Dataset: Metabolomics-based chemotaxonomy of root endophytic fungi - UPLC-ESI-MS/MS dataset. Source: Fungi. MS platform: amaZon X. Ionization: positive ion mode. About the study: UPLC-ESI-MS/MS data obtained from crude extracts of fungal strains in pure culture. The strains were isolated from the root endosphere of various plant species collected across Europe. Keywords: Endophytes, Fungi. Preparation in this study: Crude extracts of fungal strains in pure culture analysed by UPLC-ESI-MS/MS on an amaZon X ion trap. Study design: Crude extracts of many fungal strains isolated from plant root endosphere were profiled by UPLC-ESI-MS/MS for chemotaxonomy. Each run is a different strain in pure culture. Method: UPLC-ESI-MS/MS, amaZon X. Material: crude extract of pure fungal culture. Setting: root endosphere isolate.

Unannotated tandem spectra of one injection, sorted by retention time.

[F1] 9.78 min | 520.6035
184.082: 55
185.063: 3
501.327: 3
502.277: 100
503.314: 32
504.256: 6

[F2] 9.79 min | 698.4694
269.137: 24
302.057: 13
400.171: 40
417.205: 21
419.159: 47
452.134: 100
453.157: 33
454.136: 34
640.145: 12
648.218: 18

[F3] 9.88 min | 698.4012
400.146: 45
401.163: 36
402.188: 100
403.242: 34
419.216: 72
606.194: 43
648.190: 50
650.252: 89
651.250: 41
680.254: 32

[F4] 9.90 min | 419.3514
184.077: 36
197.085: 16
211.082: 15
261.070: 17
267.083: 22
268.092: 23
269.155: 14
303.156: 14
375.227: 100
376.215: 21

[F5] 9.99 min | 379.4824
275.107: 28
287.213: 9
293.134: 36
305.143: 7
319.198: 16
333.166: 15
334.206: 8
343.170: 14
361.170: 100
362.206: 15

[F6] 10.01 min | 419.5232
184.072: 24
211.078: 15
261.074: 64
267.098: 16
268.123: 18
269.110: 15
363.162: 100
375.138: 17
377.203: 14
403.240: 19

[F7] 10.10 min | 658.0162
245.104: 18
275.150: 21
331.168: 16
361.267: 18
377.214: 19
379.175: 59
414.103: 100
415.124: 43
600.202: 20
640.423: 21

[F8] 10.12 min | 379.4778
275.126: 24
293.157: 30
305.200: 16
319.126: 13
332.164: 11
333.155: 15
343.199: 16
360.192: 17
361.177: 100
362.187: 16

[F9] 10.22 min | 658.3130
245.102: 30
293.166: 15
351.200: 18
379.169: 76
414.099: 100
415.090: 26
600.159: 21
639.352: 17
640.199: 39
641.209: 25

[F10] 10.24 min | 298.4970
111.043: 25
145.027: 16
158.132: 46
186.220: 52
199.045: 14
225.073: 28
251.070: 21
278.193: 14
279.162: 100
281.310: 16

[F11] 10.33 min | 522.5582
184.035: 98
504.299: 100
505.265: 29
506.215: 6

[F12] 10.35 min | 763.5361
366.303: 33
691.208: 23
703.379: 17
718.257: 18
719.253: 96
725.413: 36
743.373: 83
744.358: 100
745.407: 69
746.274: 31

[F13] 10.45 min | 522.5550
184.042: 75
315.055: 3
397.202: 4
439.111: 8
441.116: 7
459.479: 3
503.316: 5
504.296: 100
505.276: 35
506.288: 9

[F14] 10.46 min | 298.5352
121.115: 69
128.991: 59
196.147: 67
227.096: 78
243.053: 75
251.067: 100
255.195: 74
268.934: 71
279.173: 53
280.099: 93

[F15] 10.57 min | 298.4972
125.059: 13
174.178: 10
225.069: 11
242.199: 10
250.267: 11
251.165: 22
278.166: 100
279.208: 60
280.102: 14
281.158: 15

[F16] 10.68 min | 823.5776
423.145: 38
477.250: 24
569.167: 52
623.241: 100
624.240: 18
677.273: 46
695.281: 25
751.272: 50
752.311: 20
769.275: 69

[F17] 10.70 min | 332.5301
240.253: 100
259.071: 10
274.071: 8
275.116: 10
286.180: 6
295.092: 8
298.209: 8
313.200: 32
314.236: 34
315.127: 16

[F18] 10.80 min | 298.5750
142.163: 24
182.107: 19
183.133: 44
188.991: 31
253.116: 17
261.178: 18
278.147: 23
279.225: 100
279.743: 26
280.272: 21

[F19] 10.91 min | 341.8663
215.119: 43
227.196: 53
237.108: 37
267.180: 48
269.197: 40
297.192: 30
307.165: 52
323.251: 100
324.189: 43
325.211: 83

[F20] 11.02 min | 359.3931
213.182: 8
231.140: 20
267.193: 11
295.208: 10
305.207: 9
313.218: 13
323.192: 51
324.208: 14
341.178: 100
342.216: 24

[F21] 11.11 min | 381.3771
157.118: 8
227.173: 11
293.072: 10
294.042: 10
335.248: 22
361.157: 26
361.391: 9
362.165: 14
363.191: 82
364.245: 100

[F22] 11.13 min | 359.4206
213.169: 13
231.160: 16
237.124: 10
267.151: 14
313.164: 16
323.203: 61
339.323: 10
340.301: 9
341.217: 100
342.176: 12

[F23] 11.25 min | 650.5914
236.067: 100
237.107: 14
238.080: 10
272.126: 4
294.100: 13
548.241: 6
604.440: 7
632.274: 3

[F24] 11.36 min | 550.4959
167.101: 8
236.048: 100
237.027: 10
294.125: 9
393.183: 6
438.227: 15
531.074: 6
531.314: 7
532.248: 11
533.335: 16

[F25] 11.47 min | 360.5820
268.318: 100
269.318: 13
341.165: 17
342.159: 4
343.124: 4

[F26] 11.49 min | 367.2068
215.168: 43
227.154: 20
253.221: 14
268.207: 14
279.204: 14
297.141: 14
307.218: 18
321.200: 100
322.239: 19
349.255: 41

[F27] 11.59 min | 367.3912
215.132: 46
227.145: 100
229.214: 44
239.106: 29
253.125: 31
265.123: 30
307.185: 28
321.210: 95
322.205: 28
349.181: 58

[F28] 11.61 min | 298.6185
165.084: 26
182.971: 36
187.114: 35
188.115: 33
201.115: 44
239.167: 30
255.125: 91
279.117: 100
280.116: 27
281.081: 25

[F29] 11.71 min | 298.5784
109.053: 100
172.147: 96
191.022: 52
199.053: 50
201.178: 32
205.084: 67
236.928: 39
251.147: 62
266.897: 66
279.245: 80

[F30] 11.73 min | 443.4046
261.156: 19
301.109: 48
311.291: 46
325.322: 21
397.219: 29
407.305: 22
423.276: 26
424.194: 21
425.266: 100
426.283: 35

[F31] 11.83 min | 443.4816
311.341: 58
397.265: 17
406.319: 17
407.281: 19
409.294: 27
424.240: 59
425.301: 100
426.373: 32
427.229: 27
429.013: 38

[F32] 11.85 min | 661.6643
367.162: 49
381.239: 41
543.297: 59
568.268: 100
569.256: 34
570.209: 39
612.213: 44
642.233: 96
643.328: 96
644.368: 36

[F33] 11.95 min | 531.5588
411.236: 40
418.149: 32
419.222: 85
449.153: 44
469.318: 36
512.257: 47
512.448: 30
513.281: 100
514.524: 31
515.421: 48

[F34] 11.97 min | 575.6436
455.353: 30
462.185: 16
514.275: 18
517.346: 20
539.864: 17
540.264: 100
541.242: 39
556.339: 49
557.335: 29
558.236: 48

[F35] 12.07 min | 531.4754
401.129: 31
419.186: 100
420.182: 34
445.320: 33
473.359: 55
485.289: 31
512.368: 100
513.277: 82
514.350: 76
515.264: 54

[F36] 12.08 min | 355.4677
211.116: 6
213.133: 6
282.238: 11
297.214: 6
301.183: 9
319.249: 24
336.304: 100
337.272: 96
338.268: 12
342.084: 6

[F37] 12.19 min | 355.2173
109.056: 16
227.115: 24
241.194: 16
259.084: 13
280.284: 18
293.156: 15
335.290: 45
336.419: 29
337.223: 100
338.197: 18

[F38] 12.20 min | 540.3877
243.189: 65
248.081: 38
259.125: 28
261.224: 100
277.187: 26
311.323: 25
427.248: 31
521.215: 26
522.270: 67
523.302: 59

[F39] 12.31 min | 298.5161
118.934: 28
191.991: 21
213.084: 22
237.207: 100
239.175: 24
252.741: 27
253.029: 21
261.203: 31
279.234: 26
280.303: 23

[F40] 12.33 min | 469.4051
283.165: 41
299.105: 83
312.307: 43
313.287: 56
394.328: 38
423.221: 35
437.135: 43
450.208: 46
451.260: 100
452.208: 61

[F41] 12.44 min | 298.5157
110.084: 42
133.897: 44
180.022: 43
202.053: 54
211.085: 85
223.054: 36
257.178: 29
270.290: 100
279.173: 98
281.146: 41

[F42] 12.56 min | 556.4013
215.018: 13
228.016: 26
271.071: 15
302.025: 31
490.085: 13
537.111: 30
537.387: 21
538.353: 100
539.266: 32
540.583: 24

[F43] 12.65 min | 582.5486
200.026: 43
210.019: 29
213.954: 58
228.007: 44
271.070: 29
284.070: 40
302.074: 100
522.261: 20
535.323: 23
564.219: 27

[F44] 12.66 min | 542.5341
161.024: 42
178.072: 26
179.036: 22
208.048: 27
245.210: 29
248.044: 100
249.053: 21
263.210: 68
264.136: 29
524.251: 23

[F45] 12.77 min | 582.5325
302.047: 37
308.294: 27
322.317: 83
340.332: 26
532.271: 29
562.418: 55
563.282: 54
564.451: 100
565.326: 48
566.477: 65

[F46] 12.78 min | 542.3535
161.001: 37
178.063: 38
248.058: 97
261.220: 100
262.167: 33
263.191: 70
522.359: 33
523.273: 32
524.217: 50
525.383: 38

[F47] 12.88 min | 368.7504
159.165: 42
161.046: 100
165.209: 50
187.230: 45
269.286: 48
297.107: 48
311.226: 84
321.210: 35
345.709: 47
349.325: 48

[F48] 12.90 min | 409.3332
243.064: 20
265.148: 23
267.130: 62
283.177: 41
284.176: 100
285.142: 88
351.183: 23
389.243: 28
390.269: 18
391.253: 47

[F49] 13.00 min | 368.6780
111.120: 32
185.019: 22
201.119: 35
215.092: 24
227.104: 33
255.123: 21
324.261: 100
345.059: 21
349.185: 38
350.182: 58

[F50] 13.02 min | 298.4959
186.990: 16
217.210: 21
219.147: 14
227.105: 25
239.022: 24
241.186: 22
242.146: 14
261.251: 31
279.226: 100
287.307: 15

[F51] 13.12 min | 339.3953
185.112: 8
195.175: 6
213.165: 5
227.074: 5
241.152: 7
255.188: 7
269.130: 7
303.251: 27
321.262: 100
322.297: 14

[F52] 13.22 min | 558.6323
213.982: 8
302.129: 24
439.352: 100
440.302: 22
450.272: 7
479.316: 18
480.211: 9
511.285: 7
540.280: 14
541.146: 7

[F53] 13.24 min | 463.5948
183.081: 6
320.334: 6
355.177: 100
356.236: 29
417.313: 6
419.236: 9
444.358: 10
445.255: 18
446.228: 7
447.231: 7

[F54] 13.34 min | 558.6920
238.976: 4
302.066: 9
429.210: 4
439.317: 100
440.300: 28
441.333: 9
455.237: 4
479.291: 27
480.397: 5
499.200: 5

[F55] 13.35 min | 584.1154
228.015: 24
271.086: 36
283.962: 22
302.059: 77
490.258: 100
491.218: 36
533.260: 44
534.281: 83
564.237: 79
565.293: 28

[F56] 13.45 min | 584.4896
227.163: 45
255.267: 69
283.243: 94
302.086: 62
311.350: 42
491.278: 40
564.240: 40
565.312: 84
566.459: 100
567.285: 43

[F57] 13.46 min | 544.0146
161.022: 78
178.049: 36
208.125: 23
230.048: 18
245.166: 38
248.006: 100
248.959: 21
263.269: 36
265.253: 25
280.041: 16

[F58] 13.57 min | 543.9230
161.102: 60
178.153: 28
208.098: 31
229.977: 32
248.058: 100
263.156: 72
265.208: 38
524.383: 54
526.362: 64
527.323: 38

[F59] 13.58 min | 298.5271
132.959: 64
183.099: 68
215.178: 90
219.116: 44
221.115: 53
223.116: 40
251.108: 78
255.193: 52
256.178: 89
280.108: 100

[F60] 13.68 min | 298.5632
147.178: 25
159.147: 29
161.175: 57
187.010: 47
227.114: 32
241.132: 25
255.215: 38
268.070: 100
279.228: 41
281.266: 51

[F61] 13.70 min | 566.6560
341.336: 34
342.328: 17
387.189: 100
387.702: 28
388.252: 35
388.709: 13
415.152: 5
547.349: 9
548.377: 18
548.525: 5

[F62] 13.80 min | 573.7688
367.241: 57
369.148: 49
387.240: 42
455.226: 71
495.170: 77
513.303: 47
554.147: 52
555.288: 60
556.466: 100
557.401: 44

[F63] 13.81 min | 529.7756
219.178: 15
423.267: 15
449.212: 20
473.329: 24
485.900: 19
509.188: 21
510.314: 100
511.253: 16
512.341: 14
525.336: 31

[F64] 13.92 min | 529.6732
360.311: 79
473.392: 37
483.270: 26
485.212: 55
492.295: 40
510.345: 100
510.987: 30
511.422: 58
512.328: 60
513.323: 38

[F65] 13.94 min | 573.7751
280.264: 26
411.366: 17
455.311: 31
536.307: 13
538.456: 41
539.386: 30
554.354: 21
555.305: 23
556.483: 100
557.404: 32

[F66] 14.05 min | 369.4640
187.205: 36
227.163: 47
229.172: 45
245.138: 41
255.209: 37
269.213: 77
270.236: 52
309.231: 45
323.223: 100
351.223: 97

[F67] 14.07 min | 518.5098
161.059: 52
178.038: 23
179.021: 4
202.071: 7
208.065: 5
220.085: 5
248.017: 100
249.006: 12
280.115: 4
487.263: 4

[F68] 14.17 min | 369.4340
227.134: 49
229.173: 44
245.100: 41
255.234: 37
269.214: 46
270.237: 49
309.225: 36
323.224: 97
324.242: 40
351.225: 100

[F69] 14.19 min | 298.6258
127.053: 24
175.209: 31
182.991: 28
199.084: 33
201.022: 24
208.959: 68
226.105: 100
260.147: 24
268.327: 63
279.135: 93

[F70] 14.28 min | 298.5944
213.165: 29
214.999: 21
227.195: 34
228.147: 8
241.186: 9
255.175: 100
256.185: 15
270.298: 22
280.087: 8
281.197: 9

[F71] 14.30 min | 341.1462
149.097: 43
163.105: 72
177.095: 34
189.149: 36
191.154: 43
203.155: 44
217.142: 74
231.173: 100
257.167: 48
339.194: 53

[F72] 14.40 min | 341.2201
121.074: 12
135.070: 11
149.131: 10
155.053: 17
177.157: 13
217.133: 21
304.322: 100
321.266: 10
322.261: 91
323.311: 19

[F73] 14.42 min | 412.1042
173.048: 7
268.168: 9
269.158: 17
301.084: 8
309.213: 6
335.190: 8
375.358: 8
393.274: 100
394.296: 24
395.284: 8

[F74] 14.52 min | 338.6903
125.148: 10
135.162: 15
149.071: 18
163.095: 14
193.194: 12
205.109: 12
281.089: 13
303.282: 96
304.225: 22
321.252: 100

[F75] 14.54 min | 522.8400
270.282: 60
298.367: 100
299.282: 14
395.158: 17
439.187: 29
441.181: 18
477.376: 8
505.340: 8
505.687: 8
506.395: 7

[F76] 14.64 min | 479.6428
183.022: 10
197.023: 100
281.241: 11
311.115: 11
366.239: 11
379.161: 15
433.292: 13
460.393: 12
461.354: 12
463.389: 13

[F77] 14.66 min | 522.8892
270.266: 76
271.279: 26
297.235: 39
298.329: 100
299.356: 23
465.346: 70
503.334: 26
504.345: 26
505.319: 39
506.336: 28

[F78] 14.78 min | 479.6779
197.105: 100
198.024: 29
239.103: 43
421.310: 54
435.264: 32
436.283: 40
460.431: 33
461.358: 73
462.424: 53
463.262: 33

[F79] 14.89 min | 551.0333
298.370: 100
299.316: 28
300.301: 6
341.248: 5
465.219: 9
476.422: 5
505.352: 6
507.276: 7
534.412: 8
535.364: 49

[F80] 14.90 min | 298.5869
123.147: 43
163.053: 58
194.116: 36
218.838: 100
250.938: 44
252.866: 45
256.053: 31
270.272: 39
281.179: 58
292.814: 40

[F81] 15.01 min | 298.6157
131.053: 23
161.959: 10
171.049: 4
186.203: 14
216.179: 35
240.146: 16
242.241: 33
268.208: 100
282.304: 46

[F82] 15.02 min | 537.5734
197.094: 11
213.035: 8
255.138: 100
256.176: 12
497.157: 6
518.435: 6

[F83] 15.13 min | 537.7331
197.082: 18
213.137: 10
226.983: 11
255.104: 100
256.123: 14
401.248: 20
491.350: 12
492.363: 11
493.314: 11
520.352: 13

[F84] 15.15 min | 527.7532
255.136: 46
256.163: 35
327.166: 77
459.355: 17
483.258: 21
491.364: 63
492.274: 17
508.355: 24
509.312: 100
510.255: 33

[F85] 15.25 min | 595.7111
255.136: 30
271.087: 18
313.166: 100
314.124: 12

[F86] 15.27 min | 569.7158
255.163: 34
271.126: 20
312.380: 16
313.178: 100
314.255: 14
327.169: 11
371.197: 41
513.175: 21
550.488: 12
553.330: 42

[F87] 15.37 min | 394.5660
134.109: 100
135.097: 10
282.179: 8
322.254: 28
323.227: 37
324.247: 6

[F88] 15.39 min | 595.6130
255.161: 36
256.125: 8
271.094: 17
273.095: 3
313.189: 100
314.128: 13
315.238: 4
537.411: 3

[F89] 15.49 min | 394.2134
134.127: 20
199.086: 7
211.143: 9
251.144: 11
267.147: 16
268.143: 100
269.151: 39
323.211: 13
335.230: 14
375.247: 6

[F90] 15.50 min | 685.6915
394.148: 46
405.236: 40
515.357: 100
534.522: 41
554.303: 53
640.310: 46
647.428: 45
668.548: 35
669.471: 39
683.421: 76

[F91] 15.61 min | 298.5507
135.022: 26
147.178: 26
185.178: 22
201.083: 16
239.239: 13
253.178: 47
268.205: 57
281.903: 51
282.244: 53
283.178: 100

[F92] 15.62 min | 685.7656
371.218: 65
405.205: 27
429.324: 20
577.448: 20
669.532: 28
677.716: 24
680.747: 18
681.341: 32
681.560: 21
683.360: 100

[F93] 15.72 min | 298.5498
142.115: 47
226.053: 35
239.178: 58
242.110: 6
255.115: 30
268.160: 100
270.330: 6
281.146: 9

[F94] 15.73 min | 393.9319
134.103: 100
135.076: 11
199.141: 14
267.145: 22
268.153: 83
269.161: 39
322.208: 28
323.251: 38
335.256: 19
337.262: 12

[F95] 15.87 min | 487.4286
305.097: 100
315.128: 27
427.243: 46
429.304: 75
441.307: 35
468.234: 32
469.350: 38
470.284: 42
471.354: 56
485.297: 73

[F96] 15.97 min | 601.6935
302.970: 4
349.142: 100
350.163: 15
459.327: 12
460.251: 5
471.420: 3
487.309: 3
545.468: 5
583.303: 3
599.536: 7

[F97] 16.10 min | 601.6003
349.165: 78
350.157: 18
411.264: 7
415.219: 18
433.234: 7
459.269: 9
582.363: 14
583.130: 7
585.342: 10
599.420: 100

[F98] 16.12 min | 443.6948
189.073: 31
255.302: 37
261.128: 100
325.160: 26
385.195: 48
397.271: 30
399.083: 47
424.283: 31
425.209: 38
427.264: 58

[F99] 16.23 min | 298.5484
125.022: 67
159.128: 83
195.178: 100
199.209: 23
206.781: 3
244.176: 46
253.083: 34
255.017: 18
271.053: 62
289.772: 85

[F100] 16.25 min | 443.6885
261.130: 75
311.213: 49
315.119: 32
385.221: 44
397.306: 57
399.192: 100
424.287: 45
425.283: 32
426.281: 59
427.282: 62

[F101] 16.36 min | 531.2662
349.147: 100
473.379: 60
485.280: 40
486.257: 44
493.349: 40
511.360: 88
512.356: 76
513.257: 66
515.300: 39
529.446: 78

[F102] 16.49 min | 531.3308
331.130: 32
349.098: 37
473.295: 73
487.255: 62
511.363: 37
512.170: 31
513.386: 59
514.275: 38
515.253: 39
529.336: 100

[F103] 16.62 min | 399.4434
147.095: 51
164.077: 19
198.989: 41
217.034: 26
299.080: 100
300.147: 20
311.239: 31
341.164: 29
379.264: 17
397.238: 15

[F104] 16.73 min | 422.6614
134.111: 30
148.103: 10
296.227: 10
321.067: 8
322.258: 10
336.240: 100
337.282: 34
350.253: 10
377.295: 19
378.321: 5

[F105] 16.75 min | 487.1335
264.059: 50
305.086: 72
315.102: 43
384.410: 30
429.272: 100
441.253: 47
467.296: 42
468.247: 33
469.346: 52
485.270: 60

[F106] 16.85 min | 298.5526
169.084: 80
241.303: 100
251.178: 11
255.147: 16
268.289: 40
281.022: 54

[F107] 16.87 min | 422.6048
134.089: 14
148.142: 9
296.229: 5
321.065: 8
322.241: 11
336.241: 100
337.236: 35
350.307: 10
351.227: 6
377.237: 8

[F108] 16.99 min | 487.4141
264.130: 41
305.116: 67
315.060: 37
329.211: 29
429.294: 100
467.321: 23
468.176: 29
469.365: 25
471.276: 65
485.370: 68

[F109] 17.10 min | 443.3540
261.097: 100
271.042: 45
275.070: 37
311.279: 53
315.251: 43
383.307: 38
385.290: 87
399.016: 37
424.309: 37
427.290: 32

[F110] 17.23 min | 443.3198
258.967: 37
261.056: 74
309.243: 38
316.258: 39
385.312: 100
399.171: 75
401.332: 32
424.244: 39
427.263: 43
441.329: 72

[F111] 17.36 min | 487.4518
264.081: 60
305.075: 100
315.140: 48
415.174: 34
429.278: 65
441.230: 33
468.392: 42
469.343: 33
471.144: 33
485.290: 97

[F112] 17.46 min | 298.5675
186.209: 38
213.272: 53
224.959: 53
252.146: 15
253.053: 27
261.178: 100
268.303: 93
279.209: 56

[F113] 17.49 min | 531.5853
349.156: 100
403.197: 27
411.285: 48
473.264: 41
485.207: 32
487.257: 80
512.294: 32
514.522: 25
515.214: 63
529.394: 73

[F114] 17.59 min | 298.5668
175.116: 29
206.763: 100
270.272: 33
280.241: 54

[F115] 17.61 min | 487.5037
264.140: 37
305.064: 100
315.182: 35
429.315: 66
437.336: 37
441.259: 37
467.314: 30
469.322: 32
470.355: 41
485.300: 29

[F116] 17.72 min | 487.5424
177.010: 37
265.152: 44
305.108: 100
429.185: 34
439.310: 38
444.904: 43
445.151: 32
468.140: 39
469.295: 51
471.318: 84

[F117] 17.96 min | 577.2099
239.207: 10
319.305: 15
407.116: 8
461.389: 9
487.228: 7
559.263: 11
559.509: 8
560.242: 11
574.966: 7
575.362: 100

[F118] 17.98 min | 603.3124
265.209: 34
503.438: 36
527.578: 45
545.429: 100
546.477: 37
551.601: 35
579.230: 30
584.173: 28
586.838: 28
601.587: 43
